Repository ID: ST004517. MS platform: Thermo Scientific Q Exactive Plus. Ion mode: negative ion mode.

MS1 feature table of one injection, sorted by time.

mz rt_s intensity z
179.0022 86 9.1e4 -
260.0238 87 9.8e5 1
374.1574 87 2.6e5 1
150.0418 87 1.1e5 -
292.1042 88 7.6e5 1
341.0677 88 3.9e5 1
459.1361 88 3.2e5 1
302.0337 88 1.8e5 -
628.1723 88 1.6e5 -
427.1463 88 1.5e5 -
287.9577 88 1.5e5 -
624.1597 88 1.2e5 -
611.1818 88 9.9e4 -
355.1021 88 9.5e4 -
351.0859 88 9.0e4 1
663.1436 88 8.9e4 -
99.0088 89 1.1e6 1
257.0283 89 4.9e5 1
309.1097 89 4.4e5 1
328.0903 89 3.9e5 1
380.0519 89 3.8e5 1
345.0945 89 3.4e5 1
345.0805 89 3.3e5 1
683.2034 89 2.4e5 1
668.1922 89 2.3e5 1
274.1413 89 2.1e5 1
432.1205 89 2.1e5 1
310.0416 89 1.7e5 -
273.0022 89 1.7e5 -
216.9446 89 1.5e5 -
235.0462 89 1.4e5 -
318.0614 89 1.3e5 -
204.0880 89 1.2e5 -
609.1489 89 1.2e5 -
347.0312 89 9.9e4 -
283.0816 89 9.7e4 -
175.0327 89 9.1e4 -
288.9660 89 9.1e4 -
185.0069 89 8.8e4 -
227.0677 89 8.1e5 1
